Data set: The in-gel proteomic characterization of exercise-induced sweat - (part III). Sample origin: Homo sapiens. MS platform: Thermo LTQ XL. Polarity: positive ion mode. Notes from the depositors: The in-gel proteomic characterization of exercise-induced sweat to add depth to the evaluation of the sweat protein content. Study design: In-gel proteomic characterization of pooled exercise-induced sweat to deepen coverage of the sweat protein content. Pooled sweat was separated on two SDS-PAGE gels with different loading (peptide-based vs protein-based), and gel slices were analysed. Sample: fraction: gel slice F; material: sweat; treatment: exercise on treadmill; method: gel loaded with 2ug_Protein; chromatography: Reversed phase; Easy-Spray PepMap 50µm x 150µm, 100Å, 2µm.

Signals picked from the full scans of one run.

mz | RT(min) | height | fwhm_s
513.313 | 23.32 | 9.1e4 | 36
841.109 | 23.43 | 1.7e5 | 106
610.800 | 23.43 | 1.7e5 | 21
459.004 | 23.43 | 1.7e5 | 173
465.022 | 23.43 | 1.7e5 | 179
488.842 | 23.43 | 1.4e5 | 21
858.136 | 23.43 | 1.3e5 | 95
489.042 | 23.43 | 1.2e5 | 21
488.641 | 23.43 | 1.2e5 | 21
611.051 | 23.43 | 9.5e4 | 32
516.930 | 23.43 | 8.7e4 | 28
445.016 | 23.55 | 2.5e5 | 172
1187.449 | 23.55 | 1.4e5 | 20
845.435 | 23.55 | 1.2e5 | 32
655.637 | 23.66 | 5.2e6 | 18
443.040 | 23.66 | 2.0e6 | 179
982.953 | 23.66 | 1.8e6 | 18
649.634 | 23.66 | 6.9e5 | 18
869.389 | 23.66 | 5.0e5 | 18
993.943 | 23.66 | 2.2e5 | 18
1106.924 | 23.66 | 1.6e5 | 23
846.431 | 23.66 | 1.6e5 | 18
1001.926 | 23.66 | 1.6e5 | 18
1192.979 | 23.66 | 1.2e5 | 23
918.924 | 23.66 | 1.0e5 | 18
718.373 | 23.66 | 9.8e4 | 25
926.483 | 23.77 | 6.0e5 | 23
463.745 | 23.77 | 4.3e5 | 23
462.245 | 23.77 | 2.5e5 | 23
551.794 | 23.77 | 2.1e5 | 31
782.381 | 23.86 | 4.4e6 | 17
412.752 | 23.86 | 3.6e5 | 25
608.318 | 23.86 | 2.9e5 | 17
391.694 | 23.86 | 2.8e5 | 25
804.364 | 23.86 | 2.6e5 | 17
695.349 | 23.86 | 1.5e5 | 25
654.392 | 23.86 | 1.0e5 | 40
1025.394 | 23.86 | 1.0e5 | 23
480.259 | 23.86 | 9.2e4 | 17
820.329 | 23.86 | 8.8e4 | 17
842.508 | 23.94 | 5.2e6 | 31
672.402 | 23.94 | 2.8e6 | 38
743.439 | 23.94 | 2.8e6 | 87
472.286 | 23.94 | 2.2e6 | 38
571.355 | 23.94 | 1.4e6 | 38
421.757 | 23.94 | 1.4e6 | 38
557.297 | 23.94 | 4.5e5 | 27
1113.588 | 23.94 | 3.4e5 | 27
385.255 | 23.94 | 2.7e5 | 32
771.434 | 23.94 | 2.3e5 | 27
900.477 | 23.94 | 2.3e5 | 27
725.429 | 23.94 | 2.0e5 | 46
864.490 | 23.94 | 1.6e5 | 32
440.731 | 23.94 | 1.4e5 | 32
359.192 | 23.94 | 1.1e5 | 81
368.228 | 23.94 | 8.4e4 | 40
353.218 | 23.94 | 7.9e4 | 32
642.392 | 24.05 | 2.3e5 | 27
944.370 | 24.05 | 1.6e5 | 21
802.428 | 24.18 | 8.2e4 | 35
990.480 | 24.30 | 5.6e5 | 43
775.390 | 24.30 | 4.9e5 | 43
428.765 | 24.30 | 4.6e5 | 29
495.743 | 24.30 | 2.9e5 | 50
711.392 | 24.30 | 2.5e5 | 43
388.199 | 24.30 | 1.6e5 | 50
531.302 | 24.30 | 1.3e5 | 43
790.892 | 24.53 | 1.0e6 | 28
680.777 | 24.53 | 1.2e5 | 20
657.233 | 24.65 | 1.8e5 | 28
1165.115 | 24.65 | 1.8e5 | 21
366.139 | 24.65 | 1.0e5 | 35
1171.773 | 24.65 | 8.5e4 | 21
644.815 | 24.65 | 8.0e4 | 21
435.773 | 24.76 | 9.9e5 | 35
744.442 | 24.76 | 9.9e5 | 81
629.836 | 25.01 | 5.9e5 | 22
629.585 | 25.01 | 4.6e5 | 22
504.070 | 25.01 | 3.2e5 | 27
504.271 | 25.01 | 2.5e5 | 22
591.315 | 25.01 | 1.6e5 | 22
504.471 | 25.01 | 1.3e5 | 22
763.737 | 25.01 | 1.2e5 | 22
628.303 | 25.01 | 1.0e5 | 22
531.935 | 25.01 | 9.4e4 | 22
855.430 | 25.01 | 9.1e4 | 22
590.812 | 25.01 | 8.9e4 | 22
857.132 | 25.12 | 4.5e5 | 20
857.383 | 25.12 | 3.6e5 | 20
503.870 | 25.12 | 2.1e5 | 27
856.881 | 25.12 | 1.9e5 | 20
691.326 | 25.12 | 1.7e5 | 20
860.887 | 25.25 | 2.5e5 | 19
557.339 | 25.25 | 1.6e5 | 40
860.385 | 25.25 | 1.3e5 | 19
881.916 | 25.34 | 2.7e6 | 18
766.895 | 25.34 | 2.7e6 | 18
511.599 | 25.34 | 2.5e6 | 18
565.308 | 25.34 | 2.2e6 | 26
761.429 | 25.34 | 1.4e6 | 26
664.376 | 25.34 | 7.9e5 | 26
772.361 | 25.34 | 7.2e5 | 18
381.218 | 25.34 | 6.5e5 | 18
402.245 | 25.34 | 5.1e5 | 18
777.885 | 25.34 | 3.6e5 | 18
785.868 | 25.34 | 2.7e5 | 18
1532.783 | 25.34 | 2.7e5 | 18
386.684 | 25.34 | 2.3e5 | 18
643.319 | 25.34 | 2.1e5 | 18
435.210 | 25.34 | 2.0e5 | 18
892.906 | 25.34 | 1.9e5 | 18
755.333 | 25.34 | 1.9e5 | 18
555.255 | 25.34 | 1.7e5 | 18
626.292 | 25.34 | 1.6e5 | 18
505.595 | 25.34 | 1.5e5 | 18
572.281 | 25.34 | 1.5e5 | 26
443.239 | 25.34 | 1.5e5 | 26
1221.515 | 25.34 | 1.4e5 | 18
1276.630 | 25.34 | 1.4e5 | 18
900.889 | 25.34 | 1.3e5 | 18
788.877 | 25.34 | 1.1e5 | 18
793.853 | 25.34 | 1.1e5 | 18
1090.552 | 25.34 | 1.0e5 | 26
778.867 | 25.34 | 9.7e4 | 26
754.351 | 25.34 | 9.7e4 | 26
1407.615 | 25.34 | 9.6e4 | 18
484.744 | 25.34 | 9.4e4 | 18
426.213 | 25.34 | 9.3e4 | 18
968.482 | 25.34 | 8.9e4 | 18
961.508 | 25.34 | 8.7e4 | 26
890.471 | 25.34 | 8.7e4 | 41
1762.824 | 25.34 | 8.6e4 | 18
360.191 | 25.34 | 8.3e4 | 18
888.923 | 25.68 | 5.9e5 | 23
788.426 | 25.68 | 4.8e5 | 23
525.953 | 25.68 | 4.8e5 | 23
617.302 | 25.94 | 1.3e5 | 30
766.379 | 25.94 | 9.4e4 | 22
643.323 | 26.06 | 8.2e5 | 22
879.935 | 26.06 | 6.0e5 | 38
595.036 | 26.06 | 2.0e5 | 67
573.054 | 26.06 | 1.7e5 | 80
666.852 | 26.31 | 1.2e5 | 23
688.386 | 26.31 | 1.2e5 | 31
738.394 | 26.57 | 2.1e5 | 27
644.821 | 26.70 | 6.2e6 | 19
1046.509 | 26.70 | 1.2e6 | 19
1288.636 | 26.70 | 1.0e6 | 19
802.440 | 26.70 | 7.6e5 | 19
474.265 | 26.70 | 3.4e5 | 19
597.812 | 26.80 | 1.2e7 | 25
597.562 | 26.80 | 9.3e6 | 25
598.313 | 26.80 | 3.6e6 | 25
720.705 | 26.80 | 2.0e6 | 25
796.414 | 26.80 | 2.0e6 | 25
855.430 | 26.80 | 9.2e5 | 25
628.303 | 26.80 | 8.0e5 | 25
718.379 | 26.80 | 7.2e5 | 25
593.307 | 26.80 | 4.9e5 | 25
430.228 | 26.80 | 4.7e5 | 25
954.462 | 26.80 | 4.5e5 | 25
511.608 | 26.80 | 4.2e5 | 17
593.557 | 26.80 | 3.9e5 | 32
1053.530 | 26.80 | 3.7e5 | 25
683.010 | 26.80 | 3.3e5 | 25
767.406 | 26.80 | 3.2e5 | 17
515.219 | 26.80 | 2.9e5 | 25
576.802 | 26.80 | 2.6e5 | 25
1194.117 | 26.80 | 2.6e5 | 25
1152.598 | 26.80 | 2.5e5 | 25
669.853 | 26.80 | 2.4e5 | 25
589.300 | 26.80 | 2.4e5 | 25
853.414 | 26.80 | 2.3e5 | 25
501.265 | 26.80 | 2.3e5 | 25
761.727 | 26.80 | 2.1e5 | 17
589.049 | 26.80 | 2.0e5 | 32
909.441 | 26.80 | 1.8e5 | 33
838.403 | 26.80 | 1.7e5 | 25
804.075 | 26.80 | 1.7e5 | 17
821.377 | 26.80 | 1.6e5 | 25
556.319 | 26.80 | 1.6e5 | 25
741.387 | 26.80 | 1.5e5 | 17
783.446 | 26.80 | 1.5e5 | 17
766.381 | 26.80 | 1.5e5 | 25
428.219 | 26.80 | 1.4e5 | 17
758.401 | 26.80 | 1.4e5 | 17
1008.507 | 26.80 | 1.4e5 | 25
725.356 | 26.80 | 1.4e5 | 25
569.051 | 26.80 | 1.3e5 | 17
525.240 | 26.80 | 1.2e5 | 17
804.409 | 26.80 | 1.2e5 | 17
476.745 | 26.80 | 1.1e5 | 25
626.337 | 26.80 | 1.1e5 | 25
723.377 | 26.80 | 1.1e5 | 17
809.063 | 26.80 | 1.1e5 | 17
583.054 | 26.80 | 1.1e5 | 25
751.372 | 26.80 | 1.1e5 | 17
952.483 | 26.80 | 1.1e5 | 17
593.060 | 26.80 | 1.1e5 | 24
582.803 | 26.80 | 1.0e5 | 25
